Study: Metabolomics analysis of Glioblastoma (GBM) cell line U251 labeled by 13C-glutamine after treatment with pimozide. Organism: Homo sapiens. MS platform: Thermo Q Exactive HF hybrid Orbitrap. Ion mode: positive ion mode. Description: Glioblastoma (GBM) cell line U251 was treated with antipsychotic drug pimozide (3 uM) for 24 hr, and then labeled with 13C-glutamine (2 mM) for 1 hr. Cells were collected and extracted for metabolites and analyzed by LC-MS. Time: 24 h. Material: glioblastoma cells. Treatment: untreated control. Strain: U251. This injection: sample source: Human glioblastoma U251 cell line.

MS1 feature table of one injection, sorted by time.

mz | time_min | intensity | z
211.132 | 14.66 | 7.4e5 | 1
313.161 | 14.66 | 2.3e5 | -
251.126 | 14.66 | 2.2e5 | 1
147.117 | 14.66 | 1.5e5 | -
377.232 | 14.67 | 3.1e5 | 2
229.143 | 14.67 | 3.1e5 | 1
246.169 | 14.67 | 7.2e5 | 1
249.144 | 14.72 | 2.5e5 | -
80.948 | 14.73 | 2.7e5 | -
271.115 | 14.73 | 5.6e5 | -
272.149 | 14.78 | 5.2e5 | -
74.060 | 14.78 | 2.7e5 | -
238.164 | 14.78 | 2.6e5 | -
202.143 | 14.78 | 5.2e5 | 1
221.138 | 14.78 | 3.2e5 | -
224.126 | 14.79 | 9.2e5 | 1
184.133 | 14.79 | 7.6e5 | 1
357.235 | 14.79 | 6.2e5 | 2
166.086 | 14.82 | 2.0e5 | -
173.071 | 14.83 | 3.3e5 | 1
477.379 | 14.84 | 9.8e5 | 1
245.138 | 14.86 | 1.6e5 | -
246.169 | 14.87 | 2.9e5 | 1
285.130 | 14.87 | 5.5e5 | 1
229.143 | 14.87 | 1.6e5 | -
262.164 | 14.88 | 2.1e5 | 1
139.075 | 14.88 | 2.7e5 | -
218.138 | 14.89 | 2.9e5 | -
399.245 | 14.91 | 3.7e5 | -
475.363 | 14.91 | 1.6e5 | 1
199.096 | 14.91 | 2.0e5 | -
576.287 | 14.92 | 4.9e5 | -
592.311 | 14.92 | 6.7e5 | 1
597.267 | 14.92 | 3.3e5 | 1
577.286 | 14.92 | 1.6e5 | -
223.094 | 14.94 | 3.6e5 | 1
201.112 | 14.95 | 1.7e5 | 1
329.156 | 14.99 | 5.3e5 | 1
286.164 | 14.99 | 2.8e5 | 1
324.201 | 14.99 | 1.9e5 | 1
125.096 | 14.99 | 1.9e5 | -
167.106 | 15.01 | 4.0e5 | -
441.297 | 15.01 | 1.7e5 | -
379.248 | 15.02 | 8.1e5 | 2
269.137 | 15.04 | 4.1e5 | 1
223.130 | 15.11 | 2.1e5 | -
421.259 | 15.12 | 3.5e5 | 1
227.127 | 15.13 | 2.4e5 | 1
355.062 | 15.16 | 2.8e5 | -
107.070 | 15.19 | 5.8e5 | 1
89.060 | 15.19 | 2.7e5 | -
185.115 | 15.19 | 6.6e5 | 1
279.120 | 15.20 | 3.8e5 | 1
288.180 | 15.20 | 1.8e5 | -
80.948 | 15.21 | 2.3e5 | -
313.161 | 15.22 | 2.6e5 | -
401.261 | 15.22 | 5.9e5 | 2
261.073 | 15.26 | 3.2e5 | -
294.022 | 15.28 | 3.9e5 | -
272.040 | 15.29 | 6.7e5 | -
857.462 | 15.29 | 5.7e5 | -
857.663 | 15.29 | 3.1e5 | -
714.888 | 15.29 | 2.3e5 | -
714.971 | 15.29 | 1.6e5 | -
857.262 | 15.30 | 4.5e5 | -
779.330 | 15.30 | 3.8e5 | -
779.421 | 15.30 | 5.5e5 | -
779.785 | 15.30 | 5.5e5 | -
857.562 | 15.30 | 4.7e5 | -
345.151 | 15.30 | 4.0e5 | 1
779.694 | 15.31 | 6.2e5 | -
714.721 | 15.31 | 4.1e5 | -
714.638 | 15.31 | 4.1e5 | -
779.876 | 15.31 | 3.8e5 | -
443.271 | 15.31 | 3.1e5 | 2
857.763 | 15.31 | 2.4e5 | -
714.471 | 15.31 | 2.3e5 | 3
857.865 | 15.31 | 1.6e5 | -
714.554 | 15.31 | 3.1e5 | -
242.138 | 15.31 | 1.6e5 | -
779.512 | 15.31 | 7.6e5 | -
779.967 | 15.31 | 2.3e5 | -
857.061 | 15.31 | 1.6e5 | -
779.603 | 15.32 | 7.5e5 | -
325.211 | 15.32 | 4.1e5 | 1
257.042 | 15.32 | 4.0e5 | -
219.086 | 15.32 | 3.6e5 | 1
347.193 | 15.32 | 3.5e5 | -
248.112 | 15.32 | 2.1e5 | -
857.363 | 15.32 | 6.7e5 | -
857.161 | 15.32 | 2.9e5 | -
779.239 | 15.32 | 1.9e5 | 1
219.137 | 15.33 | 3.1e5 | 1
243.087 | 15.33 | 2.7e5 | -
265.069 | 15.33 | 2.6e5 | 1
244.154 | 15.36 | 5.6e5 | -
540.303 | 15.39 | 1.0e6 | 2
256.154 | 15.39 | 1.8e5 | 1
423.274 | 15.40 | 3.5e5 | 2
304.175 | 15.42 | 1.5e5 | -
465.285 | 15.47 | 2.2e5 | 2
491.359 | 15.51 | 1.6e5 | -
445.287 | 15.55 | 2.4e5 | 2
195.099 | 15.56 | 5.6e5 | 1
257.136 | 15.57 | 3.1e5 | -
236.157 | 15.57 | 1.5e5 | -
252.180 | 15.58 | 5.2e5 | 1
101.060 | 15.58 | 8.0e5 | 1
487.298 | 15.59 | 1.7e5 | 2
246.170 | 15.60 | 1.1e6 | 1
280.151 | 15.60 | 6.2e5 | 1
251.125 | 15.60 | 5.7e5 | -
258.169 | 15.60 | 4.9e5 | 1
229.143 | 15.60 | 3.3e5 | 1
240.159 | 15.60 | 2.0e5 | -
381.235 | 15.63 | 2.5e5 | 1
341.242 | 15.64 | 2.1e5 | 1
262.164 | 15.64 | 3.3e5 | 1
267.120 | 15.64 | 2.5e5 | -
467.300 | 15.65 | 1.6e5 | 2
229.107 | 15.67 | 4.2e5 | -
169.086 | 15.67 | 3.9e5 | -
181.086 | 15.67 | 2.7e5 | 1
256.154 | 15.68 | 3.9e5 | -
246.133 | 15.68 | 1.0e6 | 1
239.127 | 15.69 | 3.9e5 | -
109.065 | 15.69 | 1.8e5 | -
211.096 | 15.69 | 2.7e5 | 1
288.180 | 15.70 | 2.1e5 | 1
228.122 | 15.70 | 1.8e5 | -
260.185 | 15.70 | 1.5e5 | 1
269.136 | 15.71 | 2.7e5 | 1
255.120 | 15.71 | 2.8e5 | 1
329.156 | 15.74 | 5.1e5 | 1
130.159 | 15.75 | 8.5e5 | -
290.142 | 15.76 | 9.7e5 | 1
267.157 | 15.77 | 2.3e5 | -
153.091 | 15.77 | 1.6e5 | -
207.159 | 15.80 | 4.2e5 | -
250.164 | 15.80 | 3.8e5 | 1
224.185 | 15.80 | 2.0e5 | -
237.148 | 15.82 | 4.1e5 | 1
179.106 | 15.82 | 2.1e5 | -
255.159 | 15.84 | 1.9e5 | -
264.144 | 15.84 | 2.1e5 | -
325.161 | 15.84 | 2.3e5 | 1
253.141 | 15.86 | 3.1e5 | -
213.148 | 15.86 | 1.9e5 | -
332.170 | 15.87 | 1.5e5 | -
237.109 | 15.88 | 1.5e5 | -
249.109 | 15.88 | 2.1e5 | 1
227.127 | 15.89 | 5.5e5 | 1
258.169 | 15.91 | 2.0e5 | -
299.146 | 15.94 | 2.8e5 | 1
202.143 | 15.94 | 1.8e5 | -
299.232 | 15.95 | 1.9e5 | 1
254.115 | 15.97 | 2.8e5 | -
170.154 | 15.97 | 3.5e5 | 1
152.143 | 15.97 | 2.5e5 | 1
244.154 | 15.97 | 6.0e5 | 1
239.126 | 15.98 | 8.1e5 | -
99.080 | 15.98 | 1.8e5 | -
310.230 | 15.99 | 1.7e5 | 1
276.180 | 15.99 | 1.8e5 | -
232.154 | 16.00 | 4.7e5 | 1
254.136 | 16.00 | 2.1e5 | 1
309.226 | 16.02 | 9.7e5 | -
326.253 | 16.03 | 5.5e5 | -
259.153 | 16.04 | 1.6e5 | -
299.146 | 16.04 | 6.1e5 | 1
231.133 | 16.04 | 3.1e5 | -
211.096 | 16.08 | 1.9e5 | -
233.078 | 16.08 | 5.5e5 | 1
149.059 | 16.09 | 2.7e5 | -
598.838 | 16.09 | 2.0e5 | 2
331.205 | 16.09 | 4.8e5 | 1
598.587 | 16.09 | 1.6e5 | 2
144.138 | 16.11 | 1.5e5 | -
179.106 | 16.14 | 2.5e5 | 1
288.035 | 16.16 | 8.1e5 | 1
236.164 | 16.16 | 3.5e5 | 1
403.193 | 16.16 | 1.7e5 | 1
197.117 | 16.17 | 9.1e5 | 1
310.017 | 16.17 | 7.9e5 | 1
139.075 | 16.18 | 2.6e5 | -
295.151 | 16.19 | 2.5e5 | 1
273.169 | 16.19 | 2.3e5 | -
290.196 | 16.20 | 2.4e5 | 1
343.172 | 16.23 | 2.1e5 | 1
237.109 | 16.23 | 3.5e5 | 1
281.136 | 16.23 | 2.5e5 | 1
232.154 | 16.23 | 2.0e5 | -
338.216 | 16.23 | 1.5e5 | -
240.131 | 16.24 | 1.7e5 | -
239.127 | 16.25 | 1.2e6 | -
243.206 | 16.26 | 2.6e5 | 1
216.159 | 16.29 | 6.5e5 | -
199.133 | 16.29 | 3.5e5 | 1
181.122 | 16.29 | 5.4e5 | -
787.406 | 16.29 | 2.1e5 | 2
